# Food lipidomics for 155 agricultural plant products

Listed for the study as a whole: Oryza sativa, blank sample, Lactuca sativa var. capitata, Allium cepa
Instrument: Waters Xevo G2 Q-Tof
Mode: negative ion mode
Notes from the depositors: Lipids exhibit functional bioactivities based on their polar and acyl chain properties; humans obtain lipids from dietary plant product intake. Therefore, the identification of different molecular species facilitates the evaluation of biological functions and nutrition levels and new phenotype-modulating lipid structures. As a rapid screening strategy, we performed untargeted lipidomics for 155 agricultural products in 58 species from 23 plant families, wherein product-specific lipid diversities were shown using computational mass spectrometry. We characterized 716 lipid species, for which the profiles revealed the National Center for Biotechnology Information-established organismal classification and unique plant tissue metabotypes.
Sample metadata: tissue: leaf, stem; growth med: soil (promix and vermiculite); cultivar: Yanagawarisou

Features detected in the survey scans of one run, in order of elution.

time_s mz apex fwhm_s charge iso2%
354 762.591 8.2e2 5 - -
354 757.631 7.1e2 4 1 -
355 710.630 7.2e3 5 1 14
355 700.595 1.8e3 6 - -
355 547.475 1.4e3 9 - -
356 727.622 2.6e3 3 - -
357 1027.747 7.0e2 9 1 -
357 883.668 1.6e4 5 1 20
357 873.640 2.3e3 7 1 55
357 740.641 1.1e3 5 - -
357 619.559 1.1e3 8 - -
357 900.665 8.5e2 7 - -
357 665.564 7.2e2 6 1 -
358 664.621 8.2e2 4 - -
359 587.505 1.9e4 5 1 -
361 514.496 7.9e2 6 - -
362 517.463 4.2e4 5 1 8
362 826.634 1.0e4 6 1 19
362 764.611 2.0e3 6 1 22
362 580.458 1.2e3 4 1 -
366 869.561 1.4e4 6 1 22
368 712.648 1.2e3 7 - -
369 589.521 3.7e3 5 1 -
370 859.668 7.6e3 5 1 -
371 543.479 4.6e3 7 1 -
371 754.657 4.1e3 5 1 -
371 708.650 2.1e3 4 1 17
371 850.640 1.0e3 3 - -
371 1003.745 7.7e2 5 - -
371 744.627 2.7e3 6 1 54
371 771.647 2.1e3 6 - -
371 544.482 1.7e3 5 - -
371 506.467 1.7e3 20 - -
371 806.623 1.1e3 4 - -
371 724.643 7.1e2 2 - -
372 1029.760 2.2e3 5 - -
373 772.652 1.3e3 6 - -
373 764.607 1.2e3 3 - -
373 517.458 9.2e2 3 - -
373 1031.768 7.9e2 4 - -
373 587.505 2.8e3 4 1 -
373 1030.766 1.9e3 5 - -
374 505.463 4.8e3 13 - -
374 944.740 1.5e3 2 1 16
374 934.712 8.7e2 2 1 -
375 877.655 7.0e2 1 1 -
376 885.682 3.0e3 5 1 -
376 869.560 2.6e3 5 1 -
376 840.653 9.8e2 3 - -
376 937.536 3.0e3 1 1 -
377 875.655 8.1e2 5 - -
378 451.452 6.8e3 5 1 -
378 840.646 9.5e2 4 1 -
379 531.477 4.2e3 5 1 7
380 914.686 9.5e2 5 1 -
381 746.647 1.2e3 5 - -
381 671.467 9.9e2 15 - -
381 773.664 8.5e2 5 - -
382 756.670 1.4e3 5 - -
382 693.449 9.9e2 6 - -
382 621.573 6.0e3 4 - -
382 657.551 8.2e2 2 1 -
382 684.566 7.1e2 4 1 -
383 667.579 4.1e3 4 1 -
383 622.578 2.4e3 4 1 -
384 1005.761 7.4e3 6 1 33
385 738.661 2.5e3 6 1 -
385 180.840 6.9e2 8 - -
386 755.649 8.3e2 4 - -
386 728.637 1.1e3 3 - -
386 575.498 7.7e2 5 - -
387 728.625 7.0e2 2 - -
388 695.465 1.1e3 29 - -
389 1031.774 1.9e3 5 1 -
389 671.462 1.3e3 5 - -
389 693.452 8.2e2 7 - -
390 615.536 1.7e3 5 1 -
394 545.494 1.2e5 6 1 9
394 1091.996 6.1e3 5 1 31
394 581.470 1.2e3 6 1 45
395 608.491 5.5e3 6 1 11
395 609.491 2.0e3 7 1 -
395 629.532 9.1e2 7 - -
398 887.698 7.3e2 6 - -
400 571.511 2.9e3 6 1 14
402 1007.773 7.2e2 3 1 -
403 534.498 1.9e3 5 - -
403 671.465 1.5e3 20 1 -
403 695.470 1.2e3 5 - -
403 180.838 8.2e2 13 - -
403 533.493 4.2e3 15 - -
405 1444.931 7.1e2 7 - -
405 1443.930 7.4e2 10 - -
406 695.460 1.5e3 4 1 -
407 1443.910 7.8e2 6 - -
408 534.495 1.9e3 5 - -
408 546.492 1.3e3 2 - -
408 1034.790 7.7e2 3 1 -
409 1035.785 7.6e2 5 - -
409 1033.787 1.3e3 5 - -
409 559.508 4.1e3 4 1 -
410 178.842 1.8e3 37 - -
410 546.494 7.6e2 8 - -
411 479.483 6.6e3 5 1 8
414 862.612 2.7e3 5 1 31
414 1446.941 1.1e3 9 - -
414 534.497 7.0e2 5 - -
415 693.455 1.0e3 6 - -
416 1445.933 1.2e3 10 - -
418 1445.941 1.4e3 6 - -
419 176.844 1.1e3 23 - -
419 693.445 1.0e3 9 - -
420 695.463 1.6e3 25 - -
423 573.525 1.5e4 5 1 12
423 636.512 7.3e2 3 - -
428 180.841 9.2e2 28 - -
428 1445.948 7.3e2 4 - -
428 794.628 7.2e2 2 - -
429 1447.952 1.0e3 15 - -
430 1448.962 7.0e2 8 1 -
432 561.525 1.9e3 16 - -
432 1445.934 8.1e2 2 - -
432 180.840 9.4e2 4 - -
433 562.528 7.3e2 6 - -
433 109.041 9.1e2 6 - -
436 562.529 9.1e2 6 - -
436 1448.945 7.9e2 2 - -
437 176.845 1.2e3 12 - -
438 180.837 7.1e2 3 - -
439 180.841 9.6e2 6 - -
440 508.518 1.4e3 4 - -
441 507.513 3.2e3 5 - -
442 545.489 7.4e2 2 - -
443 1447.942 7.4e2 3 - -
443 561.527 8.8e2 5 - -
445 693.449 9.5e2 17 - -
445 671.463 1.4e3 27 - -
445 109.039 9.3e2 2 - -
446 176.842 9.7e2 4 - -
446 545.498 8.3e2 1 1 -
446 695.462 1.3e3 15 - -
449 545.494 9.2e2 6 - -
451 669.445 8.2e2 3 1 -
451 180.841 7.6e2 11 - -
451 176.843 1.2e3 9 - -
453 943.755 8.4e2 5 - -
454 696.468 7.5e2 3 - -
455 672.459 8.5e2 2 - -
455 697.473 7.0e2 6 - -
456 693.449 1.3e3 12 - -
456 671.465 1.7e3 19 1 -
456 695.466 1.7e3 17 - -
460 693.446 8.1e2 4 - -
462 696.469 8.0e2 4 - -
469 749.620 4.0e3 7 1 -
469 672.475 7.2e2 2 - -
470 748.618 7.3e3 7 - -
472 696.477 7.2e2 4 - -
472 176.843 1.2e3 18 - -
473 750.618 1.2e3 3 - -
474 693.451 9.9e2 21 - -
476 180.841 8.0e2 5 - -
480 176.843 1.1e3 10 - -
482 695.463 1.2e3 3 - -
485 695.470 1.2e3 1 - -
486 176.846 1.2e3 3 - -
488 671.466 1.6e3 16 - -
490 180.838 1.0e3 7 - -
490 672.467 7.5e2 5 - -
492 180.839 8.1e2 9 - -
494 672.471 8.2e2 1 - -
495 180.842 7.0e2 2 - -
496 696.470 7.2e2 8 - -
497 176.843 1.2e3 18 - -
500 693.445 8.2e2 3 1 -
501 693.458 9.2e2 7 - -
502 180.839 9.6e2 8 - -
504 669.452 7.0e2 9 1 -
511 176.843 1.3e3 5 - -
513 696.480 7.6e2 1 - -
514 109.040 9.4e2 2 - -
515 693.446 8.5e2 14 - -
517 695.469 1.2e3 5 - -
517 176.843 1.4e3 19 - -
518 178.842 2.1e3 52 - -
519 696.470 8.0e2 11 - -
521 695.458 1.5e3 3 - -
521 669.450 7.2e2 4 - -
522 671.466 1.5e3 22 1 -
522 695.465 1.5e3 9 - -
522 693.453 1.2e3 9 - -
523 180.839 1.1e3 17 - -
525 696.456 7.4e2 2 - -
526 693.440 9.7e2 2 - -
526 109.039 8.3e2 7 - -
532 693.453 8.8e2 7 - -
534 109.040 9.2e2 7 - -
535 178.841 1.9e3 37 - -
539 696.470 7.5e2 2 - -
542 695.465 1.5e3 10 - -
542 693.451 1.2e3 10 - -
543 696.480 7.5e2 3 - -
544 109.040 8.4e2 6 - -
548 693.451 9.3e2 3 1 -
552 693.451 8.9e2 3 - -
553 176.842 1.2e3 38 - -
557 669.453 1.1e3 3 - -
557 672.476 9.6e2 4 - -
559 695.465 2.9e3 8 1 -
559 693.450 1.5e3 8 - -
559 672.469 9.5e2 8 - -
560 671.466 2.4e3 9 - -
564 669.443 7.6e2 2 - -
564 696.471 7.2e2 4 1 22
566 178.841 1.8e3 8 - -
567 672.477 7.5e2 1 - -
568 671.464 1.5e3 12 1 19
573 697.461 8.8e2 2 - -
575 693.457 9.0e2 3 - -
578 178.841 1.9e3 12 - -
580 1003.839 1.0e3 2 - -
582 1003.843 1.4e3 5 - -
583 695.462 1.1e3 2 - -
583 1002.840 1.7e3 4 - -
586 1002.844 1.1e3 5 - -
589 693.449 1.1e3 11 - -
590 695.468 1.2e3 11 - -
592 109.040 7.6e2 4 - -
595 178.842 2.0e3 29 - -
596 695.463 1.3e3 11 - -
598 671.465 1.8e3 16 - -
598 693.452 1.1e3 8 - -
601 695.460 1.1e3 6 1 -
603 696.466 7.9e2 3 - -
605 672.468 7.1e2 2 - -
610 180.840 1.1e3 4 - -
614 695.466 1.2e3 8 - -
618 178.842 1.9e3 31 - -
618 671.467 1.2e3 8 1 -
619 693.453 8.2e2 5 - -
621 109.040 7.6e2 7 - -
622 672.474 8.8e2 2 - -
625 695.464 1.3e3 21 - -
630 109.038 9.1e2 2 - -
632 176.843 1.2e3 61 - -
638 180.841 8.5e2 4 - -
638 178.842 2.0e3 57 - -
638 693.449 8.3e2 6 - -
642 695.469 1.2e3 1 - -
644 695.459 1.1e3 2 1 -
644 109.040 7.3e2 6 - -
646 671.463 1.4e3 21 - -
646 109.038 8.5e2 2 - -
648 180.838 9.8e2 3 - -
649 671.470 1.1e3 3 - -
649 693.448 8.8e2 9 - -
650 180.843 9.1e2 2 - -
652 180.840 9.4e2 12 - -
653 671.466 1.1e3 8 - -
654 176.840 1.0e3 2 - -
654 695.457 9.6e2 3 - -
655 109.040 9.3e2 10 - -
657 693.450 7.3e2 17 - -
663 695.465 1.3e3 16 - -
666 109.042 7.0e2 3 - -
666 180.838 8.9e2 4 - -
667 180.840 7.6e2 4 - -
672 671.462 1.5e3 15 1 -
674 693.447 8.2e2 9 - -
675 696.467 7.7e2 5 - -
677 695.462 1.3e3 7 - -
678 671.464 1.1e3 6 - -
682 671.470 1.0e3 2 - -
686 671.465 1.2e3 8 1 -
686 109.041 7.8e2 5 - -
690 695.462 1.2e3 5 - -
692 109.039 7.8e2 7 - -
692 693.449 8.2e2 22 - -
695 180.839 1.2e3 8 - -
699 109.039 8.8e2 2 - -
704 672.469 6.9e2 2 1 -
705 176.843 1.5e3 21 - -
706 695.463 1.4e3 19 - -
709 694.456 8.0e2 2 - -
709 693.452 7.1e2 3 - -
710 695.471 8.6e2 2 - -
713 693.443 6.9e2 3 - -
714 671.462 1.2e3 32 - -
716 695.467 1.1e3 5 - -
719 109.041 1.0e3 4 - -
720 176.843 1.3e3 14 - -
721 671.468 1.3e3 6 - -
729 693.449 9.2e2 9 1 -
730 176.845 8.0e2 1 - -
731 672.472 7.1e2 6 - -
732 176.840 1.1e3 1 - -
734 180.840 1.1e3 47 - -
735 671.467 1.4e3 11 - -
737 693.450 7.2e2 6 - -
741 695.466 1.3e3 29 - -
744 693.445 8.5e2 4 - -
745 109.040 9.0e2 2 - -
748 671.466 1.4e3 3 - -
760 696.465 7.3e2 5 - -
761 696.471 8.0e2 4 - -
762 672.467 7.8e2 5 - -
764 696.464 8.0e2 2 - -
765 669.448 8.8e2 7 1 -
766 693.449 1.1e3 10 1 -
766 176.843 1.4e3 11 - -
767 671.465 1.8e3 24 - -
767 695.464 1.8e3 23 1 -
768 180.839 1.1e3 24 - -
768 672.462 7.6e2 3 - -
768 697.477 7.0e2 2 - -
769 109.040 7.9e2 9 - -
770 693.453 1.2e3 4 - -
772 694.451 7.0e2 6 - -
773 178.841 2.1e3 46 - -
773 693.443 1.0e3 2 - -
778 671.466 1.3e3 5 1 -
778 176.843 1.4e3 19 - -
782 174.956 9.0e2 7 - -
783 109.039 8.0e2 5 - -
790 180.839 7.6e2 3 - -
794 180.921 9.2e2 3 - -
798 180.923 1.1e3 1 - -
798 132.869 7.4e2 2 - -
800 180.924 8.9e2 1 - -
800 109.039 7.0e2 2 - -
801 132.866 7.7e2 7 - -
805 182.921 8.6e2 6 - -
807 232.765 7.7e2 2 - -
808 180.923 1.6e3 8 - -
808 109.039 8.9e2 2 - -
809 176.843 7.4e2 7 - -
811 180.839 7.3e2 3 - -
811 178.844 8.3e2 2 - -
811 132.867 7.4e2 8 - -
813 178.840 8.9e2 9 - -
814 182.921 1.0e3 12 - -
816 180.920 9.9e2 4 - -
819 134.864 8.9e2 7 - -
821 176.845 7.5e2 5 - -
821 182.922 7.4e2 5 - -
824 182.919 1.0e3 8 - -
825 180.923 1.2e3 7 - -
832 132.868 7.9e2 8 - -
834 134.866 7.8e2 8 - -
835 180.921 9.2e2 8 - -
837 180.840 8.5e2 4 - -
844 182.920 8.2e2 9 - -
845 178.841 1.0e3 14 - -
848 176.844 7.6e2 7 - -
850 180.840 7.7e2 1 - -
852 180.923 7.1e2 2 - -
857 180.925 7.7e2 3 - -
859 178.842 1.5e3 12 - -
